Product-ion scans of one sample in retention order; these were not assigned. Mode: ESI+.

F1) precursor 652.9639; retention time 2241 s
{"mz_values": [385.9030, 399.8900, 400.9891, 401.7430, 426.7490, 427.7860, 442.8490, 443.9250, 469.7940, 483.8361, 484.8240, 485.2330, 511.9181, 525.9750, 526.9891, 529.8800, 554.0021, 554.7860, 558.7631, 581.2261, 586.0020, 635.8130], "intensity_values": [11, 5, 9, 12, 16, 36, 18, 6, 39, 6, 11, 7, 50, 6, 44, 5, 100, 5, 5, 5, 30, 8]}

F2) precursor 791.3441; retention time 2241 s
{"mz_values": [86.0340, 184.0910, 264.1400, 314.2200, 315.2780, 651.5520, 733.5350, 775.3930], "intensity_values": [6, 100, 4, 15, 31, 5, 6, 10]}

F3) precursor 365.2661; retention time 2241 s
{"mz_values": [56.9250, 58.9180, 69.0190, 80.9451, 83.0431, 84.9531, 88.0990, 101.0401, 107.0551, 108.9780, 111.1200, 121.1501, 123.0340, 145.0730, 151.1030, 197.1321, 202.9570, 259.2401, 305.2130, 323.0310, 337.1971, 347.2900], "intensity_values": [59, 23, 43, 79, 78, 35, 25, 39, 38, 26, 23, 44, 53, 39, 25, 78, 29, 30, 100, 27, 23, 55]}

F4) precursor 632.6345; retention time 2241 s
{"mz_values": [252.2580, 264.1721, 383.0421, 425.0310, 466.8550, 508.9540, 523.8580, 550.9410], "intensity_values": [10, 100, 6, 5, 12, 10, 5, 7]}

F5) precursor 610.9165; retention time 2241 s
{"mz_values": [72.9540, 91.0890, 148.9740, 220.9080, 238.9991, 285.0961, 299.0101, 300.0010, 313.2931, 355.0530, 355.4280, 356.0800, 356.6560, 384.8770, 420.0721, 426.4140, 426.7801, 468.8961, 483.9951, 510.8720, 515.1451, 537.9290], "intensity_values": [16, 8, 8, 11, 24, 8, 21, 25, 9, 69, 8, 100, 9, 9, 11, 8, 28, 15, 10, 26, 9, 9]}

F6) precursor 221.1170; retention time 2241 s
{"mz_values": [56.9611, 60.9691, 73.0421, 73.9550, 87.0540, 88.0590, 91.0130, 92.1030, 95.0320, 96.0381, 134.1050, 137.8940, 148.0481, 162.0330, 165.0830, 166.0420, 180.1350, 194.1030], "intensity_values": [11, 4, 81, 48, 11, 7, 100, 62, 5, 7, 4, 12, 4, 11, 4, 11, 15, 7]}

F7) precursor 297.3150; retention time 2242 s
{"mz_values": [54.9081, 56.9221, 68.9970, 71.0200, 73.0201, 75.0271, 81.0070, 93.0000, 95.0680, 97.1170, 111.0771, 121.0660, 135.1051, 139.0870, 199.0560, 225.0011, 226.0730, 227.0110, 229.0420, 279.2000, 281.1620, 283.0100], "intensity_values": [29, 27, 18, 12, 17, 6, 17, 11, 12, 13, 7, 12, 6, 9, 9, 28, 16, 100, 14, 11, 13, 18]}

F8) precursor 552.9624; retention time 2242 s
{"mz_values": [221.9390, 239.0601, 357.0091, 384.7331, 426.8560, 468.8311, 510.9490], "intensity_values": [4, 4, 6, 100, 65, 44, 17]}

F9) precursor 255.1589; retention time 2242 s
{"mz_values": [54.9310, 57.0160, 68.9701, 71.0690, 83.0640, 85.0701, 95.1020, 97.1261, 99.0020, 109.0560, 111.0740, 114.0520, 121.0741, 135.0210, 138.9841, 142.0360, 143.1011, 157.0551, 171.0990, 185.0700, 195.0750, 199.0771], "intensity_values": [31, 100, 59, 32, 34, 33, 24, 41, 36, 31, 22, 20, 31, 27, 22, 24, 23, 31, 25, 26, 39, 54]}

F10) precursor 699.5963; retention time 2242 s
{"mz_values": [68.9761, 71.1020, 72.9711, 105.0460, 149.0010, 167.1261, 221.0080, 222.1940, 225.0181, 225.9810, 239.1931, 240.1691, 295.2180, 296.1841, 299.0980, 299.9290, 313.1780, 368.9440, 370.0410, 429.3000, 636.1721, 681.7120], "intensity_values": [16, 23, 20, 100, 44, 44, 71, 19, 70, 44, 99, 28, 46, 37, 57, 58, 18, 17, 48, 21, 14, 18]}

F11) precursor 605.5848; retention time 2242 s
{"mz_values": [68.9700, 71.0331, 81.1030, 82.9710, 85.0701, 95.0770, 109.0010, 111.0910, 135.0690, 264.2280, 264.9911, 265.3340, 299.2520, 299.8450, 346.3871, 563.8981, 570.5200, 587.6070], "intensity_values": [6, 4, 15, 7, 5, 10, 9, 4, 6, 10, 6, 12, 87, 4, 100, 7, 59, 4]}

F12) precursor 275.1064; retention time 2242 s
{"mz_values": [56.9500, 69.0220, 71.0110, 80.9740, 95.1021, 104.9690, 107.0851, 109.1470, 110.9071, 121.0370, 123.0760, 135.1340, 149.0571, 159.0350, 163.0840, 165.1820, 197.0090, 201.0851, 205.1640, 217.1651, 219.0740, 257.3181], "intensity_values": [7, 6, 8, 11, 10, 100, 9, 10, 8, 8, 28, 11, 15, 9, 7, 10, 51, 12, 12, 7, 6, 27]}

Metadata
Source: Homo sapiens
Instrument: Orbitrap Eclipse
Study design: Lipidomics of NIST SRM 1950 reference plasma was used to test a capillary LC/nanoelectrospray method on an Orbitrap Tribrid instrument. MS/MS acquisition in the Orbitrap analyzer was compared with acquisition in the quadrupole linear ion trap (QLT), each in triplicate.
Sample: method: MS/MS in quadrupole linear ion trap; material: plasma (NIST SRM 1950 reference material)
Data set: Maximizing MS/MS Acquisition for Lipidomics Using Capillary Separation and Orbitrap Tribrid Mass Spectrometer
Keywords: lipidomics, nanoLC, tribrid instrument
MassIVE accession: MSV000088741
